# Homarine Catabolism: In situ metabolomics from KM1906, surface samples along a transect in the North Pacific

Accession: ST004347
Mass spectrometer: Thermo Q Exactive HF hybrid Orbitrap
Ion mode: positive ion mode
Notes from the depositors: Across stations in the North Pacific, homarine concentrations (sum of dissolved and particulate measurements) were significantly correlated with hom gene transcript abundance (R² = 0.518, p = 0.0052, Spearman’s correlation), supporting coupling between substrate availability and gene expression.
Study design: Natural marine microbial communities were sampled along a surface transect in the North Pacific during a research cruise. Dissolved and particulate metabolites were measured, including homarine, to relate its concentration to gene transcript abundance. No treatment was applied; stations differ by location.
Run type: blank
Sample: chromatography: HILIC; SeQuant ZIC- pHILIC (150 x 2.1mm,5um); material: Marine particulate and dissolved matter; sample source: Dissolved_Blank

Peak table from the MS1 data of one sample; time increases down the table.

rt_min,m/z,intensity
10.41,322.867,1.6e4
10.42,186.196,1.6e4
10.42,145.985,1.6e4
10.44,211.096,2.0e4
10.44,158.081,1.5e4
10.46,130.065,1.9e4
10.46,140.037,1.8e4
10.47,174.112,1.7e4
10.49,280.163,1.8e4
10.49,114.066,1.7e4
10.49,300.977,1.5e4
10.50,141.113,5.9e4
10.50,104.107,5.8e4
10.50,179.064,1.8e4
10.50,158.096,1.6e4
10.52,95.019,1.8e4
10.52,354.939,1.6e4
10.52,340.348,1.6e4
10.53,436.342,1.7e4
10.53,476.891,1.6e4
10.53,417.847,1.5e4
10.55,227.300,1.9e4
10.55,115.087,1.8e4
10.55,140.143,1.7e4
10.55,294.877,1.6e4
10.56,382.130,3.2e4
10.56,173.128,1.5e4
10.58,212.165,1.7e4
10.58,176.139,1.6e4
10.60,215.037,3.5e4
10.61,357.098,1.9e4
10.61,102.067,1.8e4
10.61,398.913,1.7e4
10.61,249.013,1.6e4
10.61,139.075,1.5e4
10.61,147.080,1.5e4
10.61,284.295,1.5e4
10.63,153.077,1.8e4
10.63,227.201,1.4e4
10.64,141.066,3.9e4
10.64,155.118,1.6e4
10.66,214.003,5.9e4
10.66,129.041,3.0e4
10.66,447.979,1.6e4
10.67,325.032,2.7e4
10.67,529.928,2.0e4
10.67,105.069,1.8e4
10.67,368.098,1.7e4
10.67,318.895,1.4e4
10.69,147.074,2.6e4
10.69,369.958,2.4e4
10.69,303.051,2.2e4
10.69,154.025,2.1e4
10.69,150.091,1.4e4
10.70,132.043,4.2e4
10.70,193.056,3.8e4
10.70,171.073,3.5e4
10.70,385.098,2.1e4
10.70,279.975,2.1e4
10.70,304.899,1.9e4
10.70,360.180,1.9e4
10.70,272.143,1.7e4
10.70,252.045,1.7e4
10.72,176.007,1.9e4
10.72,153.127,1.6e4
10.72,416.373,1.6e4
10.74,252.144,3.6e4
10.74,188.128,1.9e4
10.74,425.267,1.7e4
10.74,71.050,1.6e4
10.77,113.060,1.7e4
10.77,130.134,1.5e4
10.78,335.978,5.5e4
10.78,153.077,2.0e4
10.78,174.112,1.6e4
10.80,343.154,1.6e4
10.80,507.946,1.5e4
10.81,305.084,1.7e4
10.81,460.855,1.5e4
10.83,110.072,7.3e4
10.83,179.056,3.9e4
10.83,316.188,3.9e4
10.83,177.030,3.4e4
10.83,456.883,2.1e4
10.83,123.081,1.6e4
10.84,183.102,2.2e4
10.84,94.042,1.6e4
10.84,158.081,1.6e4
10.84,381.297,1.6e4
10.84,202.144,1.6e4
10.84,314.147,1.5e4
10.86,141.074,6.2e4
10.86,436.342,2.1e4
10.86,125.082,1.9e4
10.86,124.051,1.7e4
10.88,174.993,2.1e4
10.88,130.065,1.6e4
10.88,201.038,1.6e4
10.88,553.871,1.5e4
10.89,134.100,4.1e4
10.89,212.040,2.1e4
10.89,381.880,2.0e4
10.89,392.960,1.9e4
10.89,142.996,1.8e4
10.89,185.154,1.8e4
10.89,422.869,1.6e4
10.91,401.887,5.0e4
10.91,343.054,4.6e4
10.91,183.160,3.2e4
10.91,243.002,2.8e4
10.91,66.035,1.9e4
10.91,360.324,1.8e4
10.91,106.972,1.7e4
10.92,158.077,7.4e4
10.92,171.051,5.3e4
10.92,332.985,2.8e4
10.92,477.869,2.0e4
10.92,227.303,2.0e4
10.94,574.853,2.6e4
10.94,213.074,2.5e4
10.94,480.862,1.8e4
10.94,115.087,1.6e4
10.94,108.045,1.6e4
10.94,244.264,1.5e4
10.95,107.967,3.5e4
10.95,107.061,2.4e4
10.95,106.065,2.4e4
10.95,97.051,2.1e4
10.95,136.076,1.9e4
10.95,256.165,1.8e4
10.95,476.891,1.8e4
10.95,73.040,1.6e4
10.95,378.905,1.5e4
10.97,120.056,3.6e4
10.97,85.051,3.0e4
10.97,228.105,1.6e4
10.97,340.348,1.5e4
10.98,234.040,2.1e4
10.98,234.133,2.1e4
10.98,137.057,1.9e4
10.98,261.143,1.7e4
10.98,147.080,1.7e4
10.98,476.814,1.5e4
11.00,71.050,1.9e4
11.00,319.930,1.5e4
11.00,652.830,1.5e4
11.01,69.045,3.4e4
11.01,150.091,1.6e4
11.01,185.117,1.5e4
11.01,157.122,1.5e4
11.05,132.077,7.0e4
11.05,536.781,1.9e4
11.05,215.164,1.7e4
11.05,115.050,1.7e4
11.06,140.959,7.5e4
11.06,120.081,1.8e4
11.06,246.099,1.7e4
11.08,416.847,5.8e4
11.08,136.062,1.6e4
11.09,151.062,4.1e4
11.09,357.098,1.8e4
11.11,126.091,1.6e4
11.11,202.180,1.6e4
11.13,422.869,1.8e4
11.14,158.117,1.8e4
11.17,217.004,1.6e4
11.17,130.123,1.5e4
11.17,124.051,1.5e4
11.17,249.185,1.5e4
11.19,360.852,1.8e4
11.19,304.899,1.7e4
11.20,238.986,2.4e4
11.20,318.896,1.8e4
11.20,452.881,1.8e4
11.20,417.847,1.7e4
11.20,138.091,1.7e4
11.20,498.796,1.6e4
11.20,547.915,1.6e4
11.20,284.294,1.5e4
11.22,210.998,5.3e4
11.22,300.977,2.0e4
11.22,136.112,1.7e4
11.22,117.102,1.7e4
11.22,176.139,1.6e4
11.22,216.123,1.5e4
11.23,176.034,3.6e4
11.23,97.065,2.4e4
11.23,130.050,2.1e4
11.23,354.939,1.7e4
11.23,252.046,1.7e4
11.23,100.040,1.7e4
11.23,374.853,1.5e4
11.25,139.027,5.7e4
11.25,147.076,3.1e4
11.25,161.009,2.5e4
11.27,272.143,1.9e4
11.28,133.061,2.6e4
11.28,340.348,1.6e4
11.28,447.347,1.5e4
11.31,77.039,3.2e4
11.31,191.111,1.9e4
11.31,230.175,1.5e4
11.31,314.147,1.5e4
11.33,143.107,2.3e4
11.33,343.154,1.7e4
11.35,340.267,2.1e4
11.35,369.135,1.9e4
11.36,570.984,2.8e4
11.36,155.043,2.7e4
11.36,151.096,1.9e4
11.36,227.075,1.5e4
11.36,215.164,1.5e4
11.38,60.058,6.4e4
11.38,109.065,1.9e4
11.39,185.117,1.6e4
11.41,193.134,2.0e4
11.41,680.481,1.6e4
11.42,146.092,6.7e4
11.42,727.086,4.0e4
11.42,705.104,3.7e4
11.42,374.040,3.7e4
11.42,648.962,2.8e4
11.42,749.067,2.5e4
11.42,391.011,2.2e4
11.42,71.050,2.0e4
11.42,656.948,1.9e4
11.42,436.342,1.7e4
11.44,509.010,7.0e4
11.44,634.966,3.4e4
11.44,161.128,2.5e4
11.44,182.045,2.2e4
11.44,809.035,2.0e4
11.44,140.037,1.9e4
11.44,198.149,1.9e4
11.44,368.098,1.9e4
11.44,452.018,1.8e4
11.44,168.029,1.6e4
11.45,530.992,5.3e4
11.45,419.001,4.9e4
11.45,101.108,3.8e4
11.45,765.070,2.3e4
11.45,578.970,2.1e4
11.45,712.944,1.7e4
11.47,556.989,3.3e4
11.47,416.051,2.0e4
11.47,195.088,1.5e4
11.47,272.143,1.5e4
11.49,164.107,1.8e4
11.49,86.097,1.7e4
11.50,60.058,5.3e4
11.50,496.979,2.4e4
11.50,227.301,1.6e4
11.50,360.180,1.5e4
11.50,159.065,1.5e4
11.52,132.077,5.4e4
11.52,433.032,2.1e4
11.52,140.107,1.8e4
11.52,130.065,1.7e4
11.52,158.096,1.5e4
11.53,103.051,3.7e4
11.55,92.071,1.9e4
11.55,93.070,1.7e4
11.55,136.062,1.5e4
11.56,274.932,2.1e4
11.58,188.128,1.9e4
11.59,90.055,6.2e4
11.59,117.066,4.9e4
11.59,103.062,4.9e4
11.59,202.144,1.7e4
11.59,168.123,1.6e4
11.61,162.984,2.7e4
11.61,88.040,1.6e4
11.61,166.064,1.5e4
11.61,109.076,1.5e4
11.61,553.870,1.5e4
11.63,278.995,2.4e4
11.63,95.019,1.7e4
11.63,356.280,1.6e4
11.64,60.058,5.5e4
11.64,150.014,5.1e4
11.64,477.869,2.2e4
11.64,319.930,1.7e4
11.64,131.082,1.6e4
11.64,155.118,1.6e4
11.64,169.086,1.5e4
11.64,378.905,1.5e4
11.66,357.880,3.1e4
11.67,153.077,2.0e4
11.67,183.040,1.9e4
11.67,288.289,1.6e4
11.67,147.080,1.5e4
11.67,272.143,1.5e4
11.67,141.955,1.5e4
11.69,72.045,1.7e4
11.69,158.117,1.5e4
11.69,101.079,1.5e4
11.70,140.126,1.6e4
11.72,60.058,5.4e4
11.72,140.082,1.9e4
11.72,384.358,1.7e4
11.72,253.946,1.5e4
11.72,304.175,1.5e4
11.73,66.034,1.7e4
11.75,185.117,2.0e4
11.75,204.053,1.5e4
11.78,294.972,5.1e4
11.78,304.899,2.0e4
11.78,238.986,1.7e4
11.78,482.836,1.4e4
11.80,354.939,2.1e4
11.81,120.003,2.3e4
11.83,314.147,1.5e4
11.84,294.877,1.9e4
11.84,144.081,1.9e4
11.84,219.936,1.7e4
11.84,136.112,1.7e4
11.86,375.887,2.5e4
11.86,115.050,1.5e4
11.86,321.914,1.5e4
11.86,124.041,1.5e4
11.88,318.896,2.3e4
11.88,340.268,2.3e4
11.88,201.033,1.7e4
11.88,480.862,1.6e4
11.88,98.060,1.5e4
11.92,166.064,1.8e4
11.92,186.952,1.4e4
11.94,148.060,5.8e4
11.94,275.928,4.2e4
11.94,381.297,2.0e4
11.94,115.087,1.9e4
11.94,299.943,1.8e4
11.94,417.847,1.6e4
11.95,279.903,4.1e4
11.95,216.159,1.5e4
11.95,234.040,1.5e4
11.97,84.045,2.0e4
11.97,360.852,2.0e4
11.97,356.279,1.6e4
11.97,126.053,1.5e4
12.00,352.909,4.3e4
12.00,552.871,3.7e4
12.00,272.143,1.8e4
12.00,413.872,1.5e4
12.02,338.870,4.3e4
12.02,274.894,2.7e4
12.02,125.082,1.9e4
12.02,476.891,1.7e4
12.02,378.905,1.6e4
12.02,340.866,1.6e4
12.02,470.938,1.6e4
12.02,416.861,1.5e4
12.03,234.133,1.7e4
12.05,60.058,6.5e4
12.05,109.076,1.6e4
12.05,168.029,1.6e4
12.06,176.103,5.3e4
12.06,116.053,1.5e4
12.08,159.076,4.0e4
12.08,396.395,2.2e4
12.08,360.324,1.7e4
12.09,210.040,4.1e4
12.09,416.373,2.0e4
12.09,314.886,1.7e4
12.11,319.929,1.6e4
12.11,252.046,1.6e4
12.12,300.885,8.1e4
12.12,353.905,3.9e4
12.12,395.919,3.4e4
12.12,380.858,2.2e4
12.12,322.867,2.0e4
12.12,142.948,1.9e4
12.12,159.065,1.7e4
12.12,193.134,1.5e4
12.12,302.882,1.5e4
12.14,478.865,7.5e4
12.14,198.085,3.7e4
12.14,473.897,2.3e4
12.14,574.853,2.2e4
12.14,183.975,1.7e4
12.14,150.128,1.5e4
12.14,73.085,1.4e4
12.16,240.918,6.4e4
12.16,280.900,3.4e4
12.16,77.039,3.1e4
12.16,220.925,2.2e4
12.16,170.154,1.6e4
12.16,116.082,1.5e4
12.17,316.954,2.4e4
12.17,125.038,2.1e4
12.17,457.879,1.6e4
12.19,134.045,3.6e4
12.19,422.869,2.7e4
12.19,479.864,2.6e4
12.19,268.893,1.9e4
12.19,315.301,1.9e4
12.19,204.930,1.5e4
12.20,234.918,5.8e4
12.20,322.910,4.7e4
12.20,315.920,3.6e4
